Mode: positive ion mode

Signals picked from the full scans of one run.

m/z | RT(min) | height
133.971 | 18.01 | 2.5e1
152.999 | 18.01 | 1.8e1
136.461 | 18.01 | 1.6e1
308.859 | 18.01 | 1.3e1
500.771 | 18.01 | 1.3e1
109.020 | 18.02 | 2.0e1
201.006 | 18.02 | 1.1e1
369.749 | 18.02 | 9.1e0
293.852 | 18.03 | 3.5e1
129.956 | 18.03 | 1.6e1
191.929 | 18.03 | 1.6e1
332.876 | 18.03 | 1.1e1
426.742 | 18.03 | 1.0e1
185.961 | 18.04 | 4.0e1
146.978 | 18.04 | 2.1e1
151.950 | 18.04 | 1.3e1
148.474 | 18.04 | 1.0e1
388.832 | 18.04 | 9.1e0
293.846 | 18.05 | 3.5e1
144.987 | 18.05 | 2.8e1
125.470 | 18.05 | 2.4e1
165.987 | 18.05 | 1.7e1
459.744 | 18.05 | 1.4e1
527.690 | 18.05 | 1.4e1
463.729 | 18.05 | 1.0e1
386.835 | 18.05 | 3.3e1
100.508 | 18.05 | 1.6e1
184.976 | 18.06 | 2.6e1
185.921 | 18.07 | 2.1e1
309.843 | 18.08 | 2.3e1
503.764 | 18.08 | 1.5e1
186.460 | 18.08 | 1.2e1
507.723 | 18.08 | 1.0e1
145.932 | 18.09 | 3.4e1
156.972 | 18.09 | 2.8e1
230.894 | 18.09 | 1.6e1
250.392 | 18.09 | 9.1e0
158.001 | 18.09 | 9.1e0
160.968 | 18.09 | 8.8e0
165.448 | 18.10 | 4.8e1
183.990 | 18.10 | 1.8e1
416.756 | 18.10 | 1.7e1
235.951 | 18.10 | 1.0e1
410.777 | 18.11 | 2.9e1
112.014 | 18.11 | 2.0e1
126.957 | 18.11 | 1.4e1
339.838 | 18.11 | 1.4e1
208.944 | 18.11 | 1.4e1
203.399 | 18.11 | 1.1e1
300.909 | 18.11 | 8.5e0
291.852 | 18.11 | 1.3e1
332.884 | 18.11 | 1.3e1
217.865 | 18.11 | 1.2e1
537.699 | 18.11 | 8.1e0
236.944 | 18.12 | 2.3e1
166.448 | 18.12 | 1.1e1
174.454 | 18.12 | 9.1e0
363.790 | 18.13 | 3.2e1
241.885 | 18.13 | 3.2e1
414.737 | 18.14 | 4.5e1
149.955 | 18.14 | 1.9e1
131.975 | 18.14 | 1.7e1
562.668 | 18.14 | 1.3e1
601.622 | 18.14 | 1.2e1
183.985 | 18.14 | 1.1e1
155.993 | 18.15 | 1.4e1
225.889 | 18.16 | 1.1e1
125.970 | 18.16 | 1.0e1
259.888 | 18.16 | 3.5e1
194.928 | 18.16 | 1.3e1
131.934 | 18.16 | 1.2e1
187.964 | 18.16 | 1.1e1
527.688 | 18.16 | 1.0e1
300.886 | 18.16 | 9.1e0
134.475 | 18.17 | 1.2e1
195.923 | 18.18 | 1.5e1
423.775 | 18.18 | 8.6e0
174.450 | 18.18 | 8.1e0
293.852 | 18.19 | 4.9e1
414.743 | 18.19 | 3.9e1
244.870 | 18.19 | 1.8e1
110.521 | 18.19 | 1.2e1
507.731 | 18.19 | 9.1e0
263.864 | 18.20 | 3.3e1
147.968 | 18.20 | 2.2e1
291.852 | 18.22 | 1.7e1
145.935 | 18.22 | 4.4e1
310.850 | 18.22 | 4.1e1
153.946 | 18.22 | 1.6e1
242.891 | 18.22 | 1.0e1
303.885 | 18.23 | 2.9e1
183.981 | 18.23 | 1.1e1
303.882 | 18.24 | 2.1e1
117.964 | 18.24 | 1.7e1
262.865 | 18.24 | 1.4e1
218.874 | 18.24 | 1.2e1
264.874 | 18.24 | 1.1e1
293.845 | 18.25 | 3.7e1
171.996 | 18.26 | 1.9e1
144.935 | 18.26 | 1.3e1
104.956 | 18.26 | 1.0e1
131.979 | 18.26 | 9.7e0
166.451 | 18.26 | 9.1e0
318.802 | 18.27 | 1.4e1
135.952 | 18.27 | 1.0e1
144.989 | 18.27 | 9.7e0
125.475 | 18.27 | 8.1e0
156.969 | 18.29 | 2.0e1
140.957 | 18.29 | 1.6e1
259.888 | 18.30 | 2.2e1
241.887 | 18.30 | 2.2e1
218.867 | 18.30 | 1.4e1
195.917 | 18.30 | 1.3e1
149.952 | 18.30 | 9.1e0
414.743 | 18.33 | 3.3e1
115.965 | 18.34 | 2.7e1
137.965 | 18.35 | 1.2e1
336.862 | 18.35 | 1.1e1
140.952 | 18.36 | 9.1e0
263.864 | 18.38 | 2.4e1
310.856 | 18.38 | 2.4e1
101.966 | 18.38 | 1.1e1
135.948 | 18.38 | 1.9e1
100.934 | 18.39 | 2.1e1
144.938 | 18.39 | 1.0e1
131.975 | 18.40 | 1.5e1
453.784 | 18.40 | 1.2e1
244.879 | 18.40 | 1.0e1
163.950 | 18.40 | 1.0e1
112.962 | 18.41 | 2.6e1
234.944 | 18.41 | 2.0e1
126.968 | 18.41 | 1.1e1
363.794 | 18.42 | 1.5e1
235.871 | 18.42 | 1.4e1
275.888 | 18.44 | 1.8e1
111.022 | 18.45 | 1.4e1
184.971 | 18.45 | 1.3e1
408.779 | 18.47 | 1.8e1
107.952 | 18.47 | 1.5e1
131.970 | 18.47 | 1.5e1
138.973 | 18.47 | 9.1e0
263.867 | 18.49 | 2.7e1
310.849 | 18.49 | 2.1e1
154.975 | 18.51 | 1.8e1
186.962 | 18.53 | 3.8e1
195.919 | 18.54 | 1.2e1
246.864 | 18.55 | 3.2e1
145.959 | 18.55 | 1.4e1
139.969 | 18.56 | 4.1e1
334.871 | 18.56 | 1.2e1
163.943 | 18.57 | 1.6e1
235.878 | 18.57 | 1.4e1
115.966 | 18.57 | 1.4e1
244.871 | 18.57 | 8.4e0
145.933 | 18.58 | 4.2e1
112.957 | 18.60 | 1.7e1
146.938 | 18.62 | 2.8e1
101.966 | 18.62 | 9.1e0
139.027 | 18.63 | 8.6e0
100.934 | 18.65 | 2.9e1
140.956 | 18.66 | 9.1e0
139.966 | 18.67 | 3.2e1
143.959 | 18.68 | 4.8e1
159.970 | 18.70 | 1.8e1
186.961 | 18.71 | 3.4e1
154.971 | 18.71 | 1.5e1
146.942 | 18.75 | 2.7e1
156.971 | 18.75 | 9.1e0
145.931 | 18.76 | 5.0e1
126.969 | 18.76 | 1.3e1
139.970 | 18.77 | 3.0e1
263.868 | 18.77 | 2.5e1
100.936 | 18.78 | 2.4e1
112.953 | 18.78 | 1.1e1
193.927 | 18.79 | 2.0e1
408.790 | 18.79 | 1.4e1
143.959 | 18.81 | 3.4e1
414.745 | 18.82 | 1.6e1
235.868 | 18.82 | 1.3e1
146.939 | 18.83 | 2.8e1
139.965 | 18.85 | 2.9e1
112.960 | 18.86 | 1.3e1
258.887 | 18.87 | 3.1e1
159.969 | 18.88 | 1.9e1
128.950 | 18.91 | 4.7e1
170.909 | 18.91 | 9.1e0
143.962 | 18.92 | 3.9e1
130.967 | 18.93 | 4.1e1
263.864 | 18.93 | 1.7e1
156.967 | 18.93 | 1.0e1
102.092 | 18.93 | 9.1e0
186.960 | 18.94 | 3.0e1
107.951 | 18.95 | 2.8e1
100.934 | 18.96 | 2.2e1
145.932 | 18.97 | 4.0e1
146.943 | 18.98 | 2.6e1
235.870 | 18.98 | 1.5e1
193.926 | 18.99 | 1.5e1
114.958 | 19.00 | 1.0e1
139.024 | 19.03 | 9.1e0
115.968 | 19.03 | 8.1e0
186.957 | 19.05 | 3.0e1
263.870 | 19.05 | 1.9e1
130.969 | 19.06 | 3.9e1
159.967 | 19.07 | 1.5e1
142.960 | 19.08 | 2.2e1
159.963 | 19.09 | 1.7e1
135.947 | 19.10 | 4.4e1
186.963 | 19.10 | 2.2e1
163.943 | 19.10 | 1.9e1
258.887 | 19.13 | 2.3e1
146.941 | 19.14 | 3.1e1
101.966 | 19.14 | 8.1e0
130.969 | 19.15 | 3.6e1
143.959 | 19.19 | 3.6e1
114.968 | 19.19 | 1.6e1
135.949 | 19.23 | 3.9e1
182.968 | 19.23 | 1.0e1
142.964 | 19.24 | 2.4e1
139.023 | 19.26 | 1.1e1
139.963 | 19.26 | 2.5e1
163.947 | 19.27 | 1.6e1
135.946 | 19.28 | 4.4e1
146.939 | 19.28 | 3.4e1
186.961 | 19.28 | 2.5e1
100.933 | 19.28 | 2.0e1
117.938 | 19.29 | 4.2e1
263.866 | 19.29 | 1.5e1
195.910 | 19.30 | 8.1e0
163.942 | 19.32 | 2.0e1
107.953 | 19.33 | 2.7e1
258.889 | 19.35 | 1.9e1
146.936 | 19.36 | 2.4e1
100.931 | 19.37 | 1.8e1
139.967 | 19.38 | 2.8e1
262.858 | 19.38 | 1.3e1
142.961 | 19.38 | 1.3e1
146.941 | 19.41 | 2.7e1
159.964 | 19.41 | 1.4e1
145.935 | 19.42 | 4.8e1
140.995 | 19.43 | 8.1e0
